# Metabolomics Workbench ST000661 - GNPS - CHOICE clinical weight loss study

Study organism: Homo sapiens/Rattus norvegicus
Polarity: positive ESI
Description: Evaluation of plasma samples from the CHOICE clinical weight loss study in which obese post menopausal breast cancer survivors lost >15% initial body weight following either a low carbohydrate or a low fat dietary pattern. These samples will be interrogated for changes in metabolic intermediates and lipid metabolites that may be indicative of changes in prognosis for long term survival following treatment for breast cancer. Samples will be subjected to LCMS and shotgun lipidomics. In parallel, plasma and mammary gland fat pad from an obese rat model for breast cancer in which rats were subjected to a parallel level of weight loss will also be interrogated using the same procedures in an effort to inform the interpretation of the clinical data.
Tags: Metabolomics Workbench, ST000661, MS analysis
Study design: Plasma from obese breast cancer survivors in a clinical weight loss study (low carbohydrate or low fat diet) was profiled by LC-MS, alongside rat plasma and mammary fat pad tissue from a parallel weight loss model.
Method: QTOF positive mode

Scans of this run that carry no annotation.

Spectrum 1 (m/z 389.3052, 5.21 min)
195.0365:100.0 / 116.9690:36.3 / 371.0557:18.9 / 134.9790:4.9

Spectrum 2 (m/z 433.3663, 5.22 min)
433.3647:100.0 / 149.0237:36.7 / 195.0371:36.1 / 167.0651:27.4 / 239.0935:19.9 /
116.9718:14.4 / 196.0395:14.4 / 85.1020:10.5 / 195.0514:8.2 / 151.0743:6.5 /
166.0618:5.9 / 307.2939:5.3 / 71.0832:5.1 / 71.0963:5.1 / 238.9989:4.7 /
275.1650:3.8 / 136.0783:3.5 / 127.1475:1.7

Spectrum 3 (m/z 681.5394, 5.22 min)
681.5426:100.0 / 621.3096:33.7 / 195.0374:8.4 / 59.0640:8.3 / 565.2454:6.3 /
509.1922:5.5 / 679.4050:3.5 / 453.1149:3.4 / 279.1153:2.9 / 184.0814:2.7 /
663.4814:2.1

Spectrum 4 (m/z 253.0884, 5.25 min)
195.0365:100.0 / 116.9687:82.0 / 59.0645:43.5 / 253.0900:11.2 / 134.9794:6.7

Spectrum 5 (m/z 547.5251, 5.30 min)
547.5202:100.0 / 210.1859:41.5 / 227.2138:15.0 / 530.4954:10.0 / 487.3100:7.0 /
487.0534:2.8

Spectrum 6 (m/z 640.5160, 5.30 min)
605.4786:100.0 / 195.0360:87.3 / 293.2115:25.4 / 165.0907:22.9 / 429.3762:19.4 /
367.2479:19.3 / 313.2784:15.0 / 564.3444:8.8 / 116.9684:8.4 / 623.3069:7.2 /
599.3266:6.1 / 605.5344:5.1 / 446.3534:4.4

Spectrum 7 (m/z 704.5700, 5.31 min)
704.5669:100.0 / 184.0734:94.8 / 185.0755:14.9 / 186.0796:9.9

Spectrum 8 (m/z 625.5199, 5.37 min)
625.5209:100.0 / 195.0359:43.2 / 339.2897:13.0 / 116.9682:4.0 / 431.3531:2.2

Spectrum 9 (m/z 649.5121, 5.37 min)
649.5151:100.0 / 631.4921:62.3 / 455.3383:28.0 / 293.2111:18.2 / 339.2867:10.7 /
454.3543:8.0 / 367.2532:7.1 / 217.0169:4.7 / 195.0396:4.6 / 454.3355:4.5 /
187.0345:3.5 / 367.2291:3.2 / 589.4843:3.1 / 195.0460:2.9 / 263.2454:2.7

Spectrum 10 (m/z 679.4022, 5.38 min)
679.4003:100.0 / 59.0639:12.6 / 621.3444:9.6 / 619.1813:5.3 / 619.1972:4.3 /
618.1683:4.3 / 59.0723:3.2 / 185.0811:1.8 / 184.0740:1.2

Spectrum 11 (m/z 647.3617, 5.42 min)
453.3345:100.0 / 647.3633:54.7 / 187.0359:19.0 / 217.0180:6.7 / 453.3914:5.8 /
201.0431:4.8

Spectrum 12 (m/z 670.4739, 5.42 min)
670.4763:100.0 / 653.4413:94.8 / 119.0838:12.8 / 533.3581:12.7 / 413.3243:9.3 /
533.3874:6.3 / 533.4102:6.3 / 515.3604:6.2 / 652.4510:4.7 / 445.3757:3.9

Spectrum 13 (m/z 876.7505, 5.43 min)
876.7509:100.0 / 165.0909:30.6 / 429.3738:30.0 / 431.3531:20.0 / 577.5219:14.7 /
603.5325:12.4 / 184.0733:6.4 / 599.5010:6.1 / 579.5327:3.9 / 602.5226:3.8 /
575.5010:2.8 / 766.5486:2.4 / 578.5264:2.2 / 520.1738:2.0 / 601.5226:1.5 /
446.4012:1.4 / 873.9799:1.4 / 858.6029:1.4 / 599.5219:1.3

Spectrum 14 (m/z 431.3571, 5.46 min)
167.0709:100.0 / 165.0914:95.4 / 166.0948:82.6 / 167.0959:32.7 / 151.0757:29.4 /
413.3436:29.1 / 403.3514:27.9 / 237.0838:24.3 / 163.1120:18.3 / 207.1019:18.2 /
177.0912:17.0 / 164.1151:16.4 / 195.0360:16.3 / 193.0864:15.6 / 191.1072:13.7 /
206.1260:13.7 / 205.1213:12.9 / 192.1099:12.3 / 221.1178:11.4 / 165.0558:10.6 /
179.1039:10.4 / 189.0916:10.1 / 178.0940:9.9 / 203.1075:9.7 / 149.0968:9.3 /
57.0738:8.6 / 137.0602:8.6 / 193.1155:8.4 / 71.0881:8.1 / 220.1410:7.6 /
207.1292:7.5 / 150.0999:7.3 / 217.1229:7.1 / 175.1119:7.1 / 179.0704:6.2 /
137.0960:6.1

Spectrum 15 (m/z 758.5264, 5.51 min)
184.0735:100.0 / 617.5195:45.9 / 754.5466:13.7 / 573.4855:11.8 / 575.5045:9.3

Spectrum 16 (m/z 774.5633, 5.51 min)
774.5618:100.0 / 602.5213:29.5 / 184.0724:18.3 / 601.5112:2.6 / 600.6225:2.6 /
756.5576:1.8 / 339.2905:1.6 / 756.5265:1.4

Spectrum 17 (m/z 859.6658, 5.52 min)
859.6635:100.0 / 651.5361:12.8 / 674.5207:11.3 / 184.0732:10.6 / 599.5040:6.3 /
207.9969:5.5 / 841.5942:4.3 / 712.4278:3.3 / 602.5382:3.0 / 673.5177:3.0 /
841.6386:2.2 / 770.5248:1.8 / 742.5518:1.8 / 603.1790:1.6 / 195.0338:1.6 /
856.7354:1.4 / 856.9005:1.4 / 799.4398:1.4 / 777.5713:1.4 / 429.3794:1.0 /
841.4837:1.0 / 841.6760:1.0 / 59.0660:1.0 / 652.5396:0.8 / 361.2788:0.6 /
86.0659:0.6

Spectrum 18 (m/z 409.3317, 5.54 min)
409.3342:100.0 / 151.0755:19.9 / 165.0916:15.3 / 391.3242:15.3 / 177.0916:14.6 /
195.0372:12.3 / 191.1057:10.6 / 251.1630:9.4 / 307.2281:8.8 / 163.0757:8.7 /
195.1034:8.1 / 321.2394:8.0 / 265.1808:7.9 / 279.1935:7.2 / 233.1550:6.5 /
247.1705:6.4 / 85.1029:6.4 / 373.3073:6.3 / 179.1069:6.0 / 379.2594:6.0 /
71.0890:5.8 / 335.2601:5.8 / 293.2146:5.8 / 219.1366:4.6 / 275.2036:4.6 /
57.0735:4.5 / 145.1039:4.5 / 201.1263:4.4 / 370.2551:4.3 / 237.1484:4.0 /
205.1225:3.8 / 135.0796:3.7 / 229.1561:3.5 / 149.0585:3.4 / 215.1463:3.3 /
137.0635:3.2

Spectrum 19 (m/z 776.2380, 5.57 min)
776.2299:100.0 / 355.0704:49.9 / 371.1022:49.5 / 184.0744:48.9 / 445.1197:32.6 /
429.0919:31.2 / 741.1951:24.6 / 281.0515:20.2 / 341.0171:16.4 / 503.1151:11.1 /
297.0821:9.4 / 266.9979:9.2 / 339.2878:8.2 / 717.4334:7.8 / 389.1098:5.6 /
593.4637:5.2 / 519.1360:4.8 / 519.1514:3.9 / 730.5460:3.5 / 223.0835:3.4 /
415.0303:2.7 / 389.1299:2.6 / 565.6740:2.3

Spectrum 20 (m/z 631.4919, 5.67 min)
613.4852:100.0 / 631.4918:59.7 / 277.2160:17.1 / 337.2738:13.4 / 351.2523:13.0 /
131.0886:7.9 / 177.0926:7.2 / 149.0981:6.1 / 613.5248:4.4

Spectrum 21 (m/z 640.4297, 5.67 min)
195.0362:100.0 / 640.4296:48.9 / 165.0920:28.9 / 429.3722:21.9 / 116.9681:12.1 /
605.4810:9.3 / 623.3961:8.1 / 313.2751:5.8 / 446.3929:4.1

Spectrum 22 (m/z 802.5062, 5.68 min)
219.1752:100.0 / 220.1780:55.4 / 785.5299:29.2 / 729.4658:4.6

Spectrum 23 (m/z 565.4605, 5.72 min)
371.0532:100.0 / 565.4566:52.0 / 489.3922:26.3 / 59.0629:24.0 / 195.0366:23.6 /
429.3726:22.0 / 329.0054:10.7 / 550.4081:5.4 / 550.4365:4.1 / 311.0010:4.0

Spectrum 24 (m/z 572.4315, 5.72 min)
572.4317:100.0 / 429.3728:50.4 / 447.3839:23.7 / 165.0916:10.8 / 526.4283:7.4 /
554.4183:5.5 / 163.1105:4.4 / 554.4896:2.8 / 205.1261:2.7

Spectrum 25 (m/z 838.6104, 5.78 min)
780.5539:100.0 / 653.5483:87.9 / 838.6037:33.0 / 184.0727:26.4 / 652.5396:22.0 /
651.5203:6.2 / 578.5239:4.7

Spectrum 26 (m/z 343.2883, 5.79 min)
184.0739:100.0 / 264.2705:88.7 / 343.2885:17.2 / 125.0001:10.9 / 86.0993:7.0 /
256.2659:6.3

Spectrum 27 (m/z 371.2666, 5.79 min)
371.2687:100.0 / 195.0383:31.3 / 264.2682:29.9 / 362.2826:25.9 / 162.9464:25.4 /
362.2557:20.7 / 116.9676:13.0 / 222.0206:10.1 / 134.9818:4.7 / 239.1473:4.2 /
222.0143:4.1 / 162.9541:3.5 / 362.7646:2.6 / 86.0974:2.5 / 118.9263:1.5

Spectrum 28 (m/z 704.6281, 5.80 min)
184.0745:100.0 / 185.0765:38.6 / 686.5695:10.9 / 125.0010:8.2 / 702.3501:7.2 /
184.8564:5.2

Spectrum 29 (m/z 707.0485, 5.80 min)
184.0741:100.0 / 185.0776:37.5 / 186.0787:28.5 / 125.0005:5.5 / 187.0794:5.3

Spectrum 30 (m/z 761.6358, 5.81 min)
703.5763:100.0 / 184.0744:31.5 / 576.5083:17.4
